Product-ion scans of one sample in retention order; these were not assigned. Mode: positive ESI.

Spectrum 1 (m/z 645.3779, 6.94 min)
106.0698 (int. 32) 122.0636 (int. 77) 134.0622 (int. 35) 140.0729 (int. 98) 152.0728 (int. 125) 168.0898 (int. 35) 170.0823 (int. 73) 188.0927 (int. 556) 189.0962 (int. 71) 195.1162 (int. 31) 206.1025 (int. 119) 220.0360 (int. 102) 294.0732 (int. 69) 341.3032 (int. 1000) 342.3061 (int. 264) 343.3142 (int. 27) 542.3199 (int. 106) 543.3259 (int. 44) 560.3297 (int. 271) 561.3362 (int. 62) 590.3392 (int. 50) 608.3506 (int. 39)

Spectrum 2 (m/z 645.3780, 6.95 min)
122.0630 (int. 113) 134.0622 (int. 39) 140.0732 (int. 116) 152.0729 (int. 140) 168.0904 (int. 28) 170.0832 (int. 94) 188.0926 (int. 544) 189.0963 (int. 70) 195.1132 (int. 42) 206.1041 (int. 89) 220.0366 (int. 96) 276.0643 (int. 21) 294.0719 (int. 87) 341.3032 (int. 1000) 342.3067 (int. 237) 343.3099 (int. 33) 542.3224 (int. 80) 543.3254 (int. 44) 560.3327 (int. 160) 561.3375 (int. 34) 608.3502 (int. 21)

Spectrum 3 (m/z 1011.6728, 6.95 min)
104.1093 (int. 99) 184.0761 (int. 189) 464.3088 (int. 57) 496.3387 (int. 116) 497.3369 (int. 36) 506.3588 (int. 395) 507.3653 (int. 81) 510.3565 (int. 121) 511.3406 (int. 34) 518.3209 (int. 56) 522.3553 (int. 139) 523.3550 (int. 71) 528.2939 (int. 50) 528.3414 (int. 87) 530.3579 (int. 52) 532.3353 (int. 64) 544.3320 (int. 77) 545.3353 (int. 54) 548.3689 (int. 1000) 549.3719 (int. 277) 550.3746 (int. 49) 570.3506 (int. 35)

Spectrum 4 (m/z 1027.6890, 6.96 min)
104.1124 (int. 294) 184.0733 (int. 244) 459.2549 (int. 68) 480.3478 (int. 91) 496.3429 (int. 132) 506.3640 (int. 241) 507.3590 (int. 99) 510.3492 (int. 222) 518.3206 (int. 305) 519.3205 (int. 116) 522.3526 (int. 934) 523.3583 (int. 345) 532.3396 (int. 120) 533.3344 (int. 79) 544.3356 (int. 541) 545.3440 (int. 245) 548.3728 (int. 1000) 549.3643 (int. 283) 550.3599 (int. 71) 566.3397 (int. 68) 570.3578 (int. 95) 1027.7028 (int. 142)

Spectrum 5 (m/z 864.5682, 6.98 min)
104.1099 (int. 296) 459.2504 (int. 40) 485.2621 (int. 185) 486.2666 (int. 49) 511.2772 (int. 72) 518.3182 (int. 148) 519.3217 (int. 33) 542.3237 (int. 27) 544.3353 (int. 1000) 545.3393 (int. 320) 546.3452 (int. 51) 548.3589 (int. 21) 570.3514 (int. 246) 571.3524 (int. 72)

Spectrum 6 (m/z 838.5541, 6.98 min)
104.1110 (int. 359) 105.1165 (int. 20) 459.2458 (int. 255) 460.2487 (int. 67) 485.2648 (int. 21) 511.2794 (int. 41) 518.3204 (int. 1000) 519.3233 (int. 290) 520.3285 (int. 49) 544.3386 (int. 144) 570.3473 (int. 49)

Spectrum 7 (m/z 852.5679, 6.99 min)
104.1133 (int. 285) 168.0575 (int. 34) 469.2702 (int. 79) 470.2726 (int. 48) 471.2772 (int. 62) 473.2603 (int. 261) 474.2642 (int. 56) 507.2679 (int. 56) 511.2800 (int. 50) 528.3300 (int. 108) 529.3405 (int. 52) 530.2830 (int. 35) 530.3519 (int. 154) 531.3476 (int. 73) 532.3366 (int. 1000) 533.2796 (int. 33) 533.3460 (int. 312) 534.3689 (int. 40) 544.3220 (int. 48) 548.3848 (int. 43) 570.3458 (int. 110) 807.9928 (int. 36)

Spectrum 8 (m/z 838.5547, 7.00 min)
99.0735 (int. 24) 104.1118 (int. 305) 123.1145 (int. 21) 459.2458 (int. 200) 460.2511 (int. 57) 485.2563 (int. 59) 486.2885 (int. 33) 496.3398 (int. 25) 518.3187 (int. 1000) 519.3249 (int. 251) 532.3229 (int. 21) 544.3335 (int. 292) 545.3480 (int. 44) 570.3604 (int. 72)

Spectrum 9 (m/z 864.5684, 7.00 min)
104.1103 (int. 421) 146.9825 (int. 26) 339.2932 (int. 49) 443.2434 (int. 29) 459.2437 (int. 237) 460.2572 (int. 67) 462.2478 (int. 28) 485.2623 (int. 235) 486.2644 (int. 56) 496.2928 (int. 28) 496.3436 (int. 33) 511.2774 (int. 183) 512.2867 (int. 41) 518.3202 (int. 1000) 519.3210 (int. 375) 520.3232 (int. 73) 544.3391 (int. 835) 545.3387 (int. 248) 568.3387 (int. 25) 570.2747 (int. 32) 570.3473 (int. 554) 571.3500 (int. 79)

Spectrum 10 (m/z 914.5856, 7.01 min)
104.1116 (int. 387) 184.0687 (int. 55) 310.3117 (int. 84) 459.2481 (int. 38) 464.3123 (int. 162) 469.3094 (int. 34) 480.3194 (int. 34) 481.2460 (int. 37) 496.3289 (int. 46) 511.2774 (int. 250) 513.2932 (int. 39) 518.3195 (int. 126) 522.3644 (int. 50) 544.3331 (int. 73) 567.3342 (int. 39) 570.2866 (int. 47) 570.3538 (int. 1000) 571.0307 (int. 42) 571.3549 (int. 273) 572.3639 (int. 101) 620.3719 (int. 85) 621.3612 (int. 54)

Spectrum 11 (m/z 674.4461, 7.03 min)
104.1117 (int. 44) 132.0875 (int. 56) 149.0732 (int. 119) 150.0791 (int. 48) 167.0799 (int. 344) 168.0910 (int. 696) 169.0922 (int. 198) 177.1055 (int. 165) 178.1013 (int. 40) 180.0896 (int. 59) 184.0756 (int. 90) 195.1145 (int. 1000) 196.1171 (int. 118) 206.1046 (int. 59) 213.1241 (int. 286) 272.1934 (int. 51) 293.0909 (int. 54) 341.3095 (int. 39) 367.3224 (int. 40) 615.3773 (int. 93) 616.3749 (int. 149) 674.4514 (int. 311)

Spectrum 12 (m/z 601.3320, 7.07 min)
98.9877 (int. 24) 104.1122 (int. 89) 124.9997 (int. 30) 155.0122 (int. 138) 173.0233 (int. 49) 184.0727 (int. 416) 185.0771 (int. 67) 261.0330 (int. 63) 267.2603 (int. 24) 317.0598 (int. 22) 335.0612 (int. 26) 339.2880 (int. 45) 341.3032 (int. 1000) 342.3065 (int. 249) 343.3097 (int. 34) 415.3197 (int. 48) 598.3800 (int. 22)

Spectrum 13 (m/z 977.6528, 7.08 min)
104.1107 (int. 54) 140.0733 (int. 30) 184.0733 (int. 138) 341.3025 (int. 290) 342.3083 (int. 129) 343.3084 (int. 50) 452.3086 (int. 100) 454.2905 (int. 38) 482.3227 (int. 29) 490.3332 (int. 31) 496.3376 (int. 1000) 497.2902 (int. 31) 497.3427 (int. 263) 498.3333 (int. 31) 504.3033 (int. 31) 510.3589 (int. 39) 518.3202 (int. 114) 524.3757 (int. 39) 525.3726 (int. 30) 526.2975 (int. 37) 544.3351 (int. 50) 558.3471 (int. 51)

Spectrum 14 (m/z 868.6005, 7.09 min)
104.1107 (int. 31) 146.9841 (int. 63) 341.3018 (int. 43) 485.2648 (int. 30) 487.2777 (int. 316) 488.2786 (int. 80) 544.3364 (int. 73) 545.3405 (int. 23) 546.3503 (int. 1000) 547.3537 (int. 296) 548.3589 (int. 61)

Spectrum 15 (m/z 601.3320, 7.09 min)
86.1023 (int. 32) 95.0912 (int. 31) 98.9871 (int. 45) 104.1114 (int. 182) 105.1147 (int. 27) 125.1332 (int. 27) 155.0126 (int. 160) 184.0749 (int. 1000) 185.0771 (int. 123) 258.1115 (int. 48) 261.0327 (int. 28) 267.2681 (int. 81) 285.2754 (int. 29) 335.0748 (int. 29) 339.2835 (int. 28) 341.3038 (int. 958) 342.3084 (int. 261) 343.3114 (int. 29) 429.3149 (int. 25) 581.3791 (int. 22) 598.3848 (int. 95) 599.3974 (int. 64)

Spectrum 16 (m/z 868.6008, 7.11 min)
146.9843 (int. 53) 184.0751 (int. 25) 341.3039 (int. 43) 487.2762 (int. 283) 488.2789 (int. 44) 546.3508 (int. 1000) 547.3528 (int. 325) 548.2892 (int. 27) 548.3546 (int. 61)

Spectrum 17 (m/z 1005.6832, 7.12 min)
184.0742 (int. 637) 185.0759 (int. 32) 341.3036 (int. 218) 342.3030 (int. 50) 464.3109 (int. 39) 482.3218 (int. 306) 483.3307 (int. 70) 506.3611 (int. 24) 522.3537 (int. 53) 524.3688 (int. 1000) 525.3721 (int. 291) 526.3113 (int. 29) 526.3739 (int. 54) 546.3453 (int. 32)

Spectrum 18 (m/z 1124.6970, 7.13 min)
104.1151 (int. 47) 106.0550 (int. 88) 184.0737 (int. 727) 341.3052 (int. 505) 342.3057 (int. 63) 343.3082 (int. 46) 421.2729 (int. 70) 422.2701 (int. 98) 496.3361 (int. 51) 508.3036 (int. 160) 522.3467 (int. 81) 523.3628 (int. 46) 524.3684 (int. 1000) 525.3707 (int. 240) 526.3127 (int. 408) 527.3099 (int. 101) 546.3517 (int. 134) 547.3544 (int. 51) 548.3621 (int. 47) 596.3673 (int. 144) 598.3827 (int. 93) 599.3917 (int. 57)

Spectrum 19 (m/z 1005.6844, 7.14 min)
184.0742 (int. 442) 185.0773 (int. 28) 341.3022 (int. 316) 342.3058 (int. 61) 421.2697 (int. 30) 464.3112 (int. 154) 465.3140 (int. 33) 482.3212 (int. 949) 483.3246 (int. 202) 484.3261 (int. 24) 522.3528 (int. 94) 523.3575 (int. 25) 524.3680 (int. 1000) 525.3716 (int. 276) 526.3098 (int. 59) 526.3758 (int. 44)

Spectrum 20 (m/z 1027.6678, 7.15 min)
184.0705 (int. 101) 207.9983 (int. 116) 341.3030 (int. 188) 421.2706 (int. 118) 461.2663 (int. 91) 464.3106 (int. 84) 482.3234 (int. 164) 483.3259 (int. 106) 487.2859 (int. 152) 504.3047 (int. 844) 505.3082 (int. 105) 508.3182 (int. 81) 524.3747 (int. 137) 526.3181 (int. 89) 544.3410 (int. 167) 545.3429 (int. 76) 546.3538 (int. 1000) 547.3596 (int. 323) 548.2937 (int. 697) 548.3710 (int. 346) 549.2923 (int. 111) 549.3646 (int. 85)

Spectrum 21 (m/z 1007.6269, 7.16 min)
184.0739 (int. 169) 341.3028 (int. 248) 342.3055 (int. 60) 421.2663 (int. 35) 464.3099 (int. 162) 465.3143 (int. 48) 482.3211 (int. 1000) 483.3248 (int. 258) 484.3268 (int. 47) 508.3008 (int. 21) 522.3519 (int. 46) 523.3564 (int. 23) 524.3677 (int. 482) 525.3704 (int. 125) 526.3104 (int. 66) 526.3740 (int. 27)

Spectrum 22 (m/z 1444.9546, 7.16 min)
482.3226 (int. 554) 483.3246 (int. 120) 963.6398 (int. 1000) 964.6451 (int. 498) 965.6475 (int. 140) 966.6481 (int. 30) 1444.9485 (int. 57)

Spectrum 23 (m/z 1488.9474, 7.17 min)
464.3122 (int. 39) 482.3220 (int. 886) 483.3252 (int. 303) 484.3307 (int. 27) 504.3076 (int. 26) 522.3555 (int. 123) 523.3459 (int. 28) 524.3687 (int. 835) 525.3718 (int. 250) 526.3194 (int. 33) 526.3727 (int. 43) 963.5201 (int. 28) 963.6362 (int. 1000) 964.6454 (int. 498) 965.6456 (int. 205) 1005.6854 (int. 106) 1006.6923 (int. 88) 1007.5464 (int. 30) 1007.6308 (int. 348) 1008.6295 (int. 156) 1009.6226 (int. 45) 1488.9651 (int. 58)

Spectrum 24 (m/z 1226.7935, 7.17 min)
341.3013 (int. 22) 464.3112 (int. 43) 482.3214 (int. 1000) 483.3230 (int. 276) 484.3276 (int. 64) 504.3131 (int. 25) 963.6357 (int. 276) 964.6442 (int. 163) 965.6459 (int. 43) 1007.6263 (int. 40) 1008.6404 (int. 35)

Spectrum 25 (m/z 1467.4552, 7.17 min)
464.3048 (int. 27) 482.3212 (int. 1000) 483.3293 (int. 326) 484.3251 (int. 40) 497.3525 (int. 28) 504.3023 (int. 173) 522.3486 (int. 55) 524.3682 (int. 212) 525.3745 (int. 62) 526.3073 (int. 51) 963.5246 (int. 91) 963.6398 (int. 751) 964.6401 (int. 455) 965.6462 (int. 217) 966.6213 (int. 38) 985.6224 (int. 149) 986.6265 (int. 111) 1006.7053 (int. 27) 1007.6228 (int. 126) 1007.6771 (int. 50) 1008.6231 (int. 49) 1009.6422 (int. 56)

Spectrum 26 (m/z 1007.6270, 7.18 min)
184.0735 (int. 103) 341.3020 (int. 238) 342.3055 (int. 51) 421.2672 (int. 34) 464.3104 (int. 163) 465.3133 (int. 36) 482.3208 (int. 1000) 483.3250 (int. 238) 484.3262 (int. 45) 522.3532 (int. 37) 524.3674 (int. 454) 525.3706 (int. 135) 526.3094 (int. 63) 526.3718 (int. 25)

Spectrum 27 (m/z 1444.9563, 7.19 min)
482.3240 (int. 485) 483.3285 (int. 118) 963.6415 (int. 1000) 964.6475 (int. 463) 965.6424 (int. 128) 966.6586 (int. 38) 1444.9766 (int. 40)

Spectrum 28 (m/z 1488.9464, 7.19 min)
464.3141 (int. 27) 482.3195 (int. 903) 483.3196 (int. 204) 484.3309 (int. 62) 522.3468 (int. 74) 523.3517 (int. 27) 524.3687 (int. 944) 525.3741 (int. 273) 526.3193 (int. 57) 526.3730 (int. 45) 574.3693 (int. 23) 963.6367 (int. 1000) 964.6426 (int. 447) 965.6420 (int. 156) 966.6353 (int. 33) 1005.6837 (int. 180) 1006.6870 (int. 104) 1007.6310 (int. 363) 1008.6354 (int. 189) 1009.6271 (int. 68) 1010.6211 (int. 26) 1488.9430 (int. 67)

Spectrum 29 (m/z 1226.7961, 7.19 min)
464.3041 (int. 21) 482.2351 (int. 22) 482.3213 (int. 1000) 483.3238 (int. 349) 484.3312 (int. 60) 504.2936 (int. 37) 524.3687 (int. 29) 963.6447 (int. 277) 964.6412 (int. 168) 965.6503 (int. 62) 966.6448 (int. 28) 1007.6500 (int. 42) 1008.6341 (int. 43)

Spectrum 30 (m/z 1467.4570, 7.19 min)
464.3013 (int. 31) 482.3204 (int. 1000) 483.3246 (int. 132) 484.3148 (int. 47) 504.2686 (int. 52) 504.3078 (int. 105) 522.3538 (int. 36) 524.3685 (int. 446) 525.3697 (int. 134) 526.3679 (int. 95) 963.5215 (int. 40) 963.6398 (int. 500) 964.6423 (int. 338) 965.6497 (int. 153) 985.6202 (int. 137) 986.6277 (int. 87) 987.6282 (int. 34) 1005.6680 (int. 82) 1007.6375 (int. 102) 1008.6194 (int. 69) 1009.6519 (int. 47) 1444.9613 (int. 60)

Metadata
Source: Mus musculus
MS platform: maXis 4G
Study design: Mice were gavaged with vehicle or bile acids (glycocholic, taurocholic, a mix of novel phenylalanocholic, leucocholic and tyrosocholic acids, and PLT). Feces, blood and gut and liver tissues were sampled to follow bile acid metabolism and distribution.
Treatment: taurocholic acid gavage
Material: colon
Extract: methanol-water (7:3)
Dataset: Bile acids gavage experiment
Repository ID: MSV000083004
